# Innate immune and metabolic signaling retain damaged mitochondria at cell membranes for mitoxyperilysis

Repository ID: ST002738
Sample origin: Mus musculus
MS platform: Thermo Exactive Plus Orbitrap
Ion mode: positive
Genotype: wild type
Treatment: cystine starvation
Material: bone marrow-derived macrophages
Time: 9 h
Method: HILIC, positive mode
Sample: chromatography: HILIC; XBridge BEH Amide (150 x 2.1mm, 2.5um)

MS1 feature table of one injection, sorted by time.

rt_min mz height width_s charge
18.82 760.4785 2.8e5 9 -
18.82 266.1387 2.7e5 7 -
18.82 853.9741 2.3e5 11 -
18.82 795.0072 2.2e5 18 -
18.85 353.0046 2.2e6 185 -
18.85 584.9823 1.3e6 48 1
18.85 328.9532 6.5e5 34 -
18.85 343.1603 4.2e5 14 -
18.85 144.9821 3.4e5 43 -
18.85 271.9723 3.2e5 39 -
18.85 84.1235 2.7e5 14 -
18.85 712.9258 2.3e5 14 -
18.85 455.3122 2.2e5 11 -
18.89 620.9700 6.0e5 39 -
18.89 91.6217 5.2e5 18 -
18.89 110.0200 3.0e5 57 -
18.89 608.9905 2.9e5 46 -
18.89 806.9932 2.4e5 21 -
18.89 344.2138 2.2e5 154 -
18.93 688.9666 1.9e6 52 -
18.93 770.9691 1.6e6 52 1
18.93 469.1274 1.4e6 14 1
18.93 852.9718 1.0e6 25 -
18.93 633.1327 9.3e5 14 -
18.93 543.9817 8.9e5 66 -
18.93 387.1242 8.0e5 16 -
18.93 551.1309 7.9e5 14 -
18.93 365.1423 5.8e5 16 -
18.93 715.1352 5.8e5 11 -
18.93 251.0318 3.6e5 87 -
18.93 255.9857 3.2e5 43 -
18.93 666.9482 2.7e5 18 -
18.93 156.0767 2.5e5 9 -
18.97 442.9591 3.1e6 92 1
18.97 123.0794 3.1e5 16 -
18.97 366.9746 2.5e5 50 -
18.97 305.0001 2.3e5 27 -
19.01 606.9652 2.3e6 59 1
19.01 269.1145 7.9e5 30 -
19.01 272.0051 4.9e5 79 -
19.01 866.9771 2.5e5 34 -
19.04 359.9592 6.4e5 69 -
19.04 690.9489 4.6e5 11 -
19.04 358.9607 4.5e5 78 -
19.04 260.0739 3.2e5 14 -
19.04 501.9950 3.0e5 34 -
19.04 603.0228 2.8e5 9 -
19.04 522.9675 2.6e5 32 -
19.04 625.0039 2.5e5 9 -
19.04 282.0551 2.4e5 14 -
19.08 74.0964 1.3e6 9 -
19.08 353.0923 9.1e5 16 -
19.08 374.9618 6.9e5 48 -
19.08 435.0954 5.8e5 18 -
19.08 105.0207 4.8e5 32 -
19.08 681.1030 4.3e5 9 -
19.08 702.9723 4.0e5 32 -
19.08 763.1056 3.7e5 14 -
19.08 104.9634 3.2e5 18 -
19.08 113.9636 2.8e5 57 -
19.12 331.1104 1.5e6 18 1
19.12 538.9688 6.7e5 43 -
19.12 309.1284 6.2e5 18 -
19.12 842.9758 6.1e5 14 -
19.12 517.0987 3.9e5 14 -
19.12 599.1011 3.4e5 11 -
19.12 448.9779 2.8e5 46 -
19.12 457.0774 2.8e5 14 -
19.12 414.0153 2.6e5 41 -
19.12 484.1363 2.5e5 14 -
19.16 292.9588 1.5e6 46 -
19.16 276.1660 8.2e5 16 -
19.16 402.1327 3.7e5 14 -
19.16 298.1478 3.0e5 14 -
19.16 320.1297 2.5e5 14 -
19.16 236.0031 2.4e5 41 -
19.20 268.8817 7.0e5 18 -
19.20 456.9651 6.1e5 50 -
19.20 784.9753 5.1e5 21 -
19.20 362.9559 4.6e5 37 -
19.20 104.9640 4.5e5 43 -
19.20 268.9524 2.9e5 32 -
19.20 186.9277 2.9e5 32 -
19.20 354.0080 2.4e5 34 -
19.20 632.0012 2.4e5 30 -
19.23 743.0842 6.7e5 9 3
19.23 758.0719 5.5e5 11 -
19.23 303.9900 5.3e5 32 -
19.23 750.4102 5.3e5 11 3
19.23 271.0770 3.2e5 11 -
19.23 467.9964 3.0e5 23 -
19.23 523.9654 2.8e5 27 -
19.23 246.1806 2.7e5 16 -
19.23 765.0637 2.5e5 9 -
19.23 353.0802 2.5e5 11 -
19.23 441.9621 2.4e5 53 -
19.23 493.9449 2.3e5 46 -
19.23 626.8521 2.2e5 11 -
19.27 221.9875 1.1e6 30 -
19.27 120.9660 8.7e5 9 -
19.27 227.1136 6.2e5 11 -
19.27 650.1860 4.2e5 9 -
19.27 249.0951 4.1e5 9 -
19.27 385.9930 3.8e5 34 -
19.27 648.4988 3.4e5 23 -
19.27 326.8726 2.8e5 41 -
19.27 549.9998 2.4e5 30 -
19.31 617.9854 1.5e6 25 -
19.31 74.0964 1.3e6 127 -
19.31 699.9879 1.0e6 25 1
19.31 781.9905 9.0e5 23 -
19.31 546.2025 6.1e5 11 -
19.31 200.0057 5.8e5 34 -
19.31 607.4979 4.2e5 23 -
19.31 204.0865 3.8e5 11 -
19.31 222.0968 2.8e5 9 -
19.31 730.5012 2.6e5 23 -
19.35 453.9806 2.7e6 25 1
19.35 535.9841 1.9e6 25 1
19.35 226.9875 9.0e5 74 -
19.35 361.9597 5.3e5 96 -
19.35 566.4961 4.9e5 9 -
19.35 392.0333 3.2e5 44 -
19.35 284.8883 2.2e5 46 -
19.39 289.1612 1.4e6 12 1
19.39 270.1416 1.3e6 14 -
19.39 374.1265 7.5e5 14 -
19.39 333.1248 5.3e5 9 -
19.39 280.9534 4.9e5 43 -
19.39 311.1430 4.8e5 12 -
19.39 178.0238 4.0e5 30 -
19.39 415.1279 3.9e5 12 -
19.39 525.4957 2.5e5 18 -
19.39 376.0015 2.3e5 62 -
19.42 248.1599 2.0e6 14 1
19.42 292.1235 7.6e5 14 -
19.42 327.9302 4.8e5 21 -
19.42 456.1297 4.0e5 14 -
19.42 265.9300 3.5e5 35 -
19.42 538.1334 3.4e5 12 -
19.42 620.1346 2.6e5 14 -
19.42 444.9593 2.4e5 25 -
19.42 431.9152 2.3e5 28 -
19.46 863.9933 4.7e5 23 -
19.46 244.8701 2.4e5 41 -
19.50 128.9534 2.1e6 69 -
19.50 167.9795 5.7e5 42 -
19.50 370.0514 4.1e5 65 -
19.50 156.0419 3.5e5 37 -
19.50 164.9953 2.7e5 60 -
19.50 260.1714 2.7e5 16 -
19.50 347.9331 2.7e5 25 -
19.54 124.9374 2.2e6 44 -
19.54 305.9483 5.5e5 32 -
19.54 370.9723 2.8e5 30 -
19.54 381.9328 2.8e5 42 -
19.54 198.0037 2.1e5 23 -
19.58 120.9661 2.2e6 49 -
19.58 200.0404 5.2e5 83 -
19.58 290.0840 5.2e5 12 -
19.58 283.1368 3.2e5 9 -
19.58 348.9905 3.0e5 21 -
19.58 327.0085 2.7e5 37 -
19.58 312.0657 2.5e5 14 -
19.62 679.1024 3.3e6 9 1
19.62 701.0846 2.0e6 9 -
19.62 284.1322 1.8e6 14 1
19.62 723.0668 1.1e6 9 -
19.62 306.1140 9.1e5 12 -
19.62 261.1553 6.6e5 12 -
19.62 388.1170 5.8e5 12 -
19.62 279.9568 4.9e5 88 1
19.62 299.9299 4.6e5 39 -
19.62 735.0226 4.4e5 12 -
19.62 470.1204 3.3e5 12 -
19.62 274.1869 3.2e5 14 -
19.62 268.1023 2.5e5 12 -
19.65 669.0775 1.6e6 9 1
19.65 691.0584 1.5e6 12 1
19.65 713.0405 7.6e5 12 1
19.65 277.9561 5.7e5 88 -
19.65 237.9769 3.7e5 61 -
19.65 277.9482 2.9e5 63 -
19.65 817.0253 2.4e5 12 -
19.73 402.1327 7.5e5 12 -
19.73 276.9578 5.8e5 92 -
19.73 256.8878 2.9e5 56 -
19.73 236.9429 2.4e5 83 -
19.73 484.1360 2.2e5 14 -
19.73 360.8724 2.1e5 72 -
19.77 276.1659 3.3e6 14 1
19.77 298.1478 1.0e6 14 -
19.77 320.1296 6.9e5 14 -
19.81 858.7299 4.0e5 9 -
19.81 793.2431 4.0e5 9 -
19.81 851.0676 3.5e5 7 -
19.81 851.7368 3.4e5 9 -
19.85 246.1555 2.1e6 12 1
19.85 749.2788 1.4e6 19 1
19.85 442.1139 5.8e5 14 -
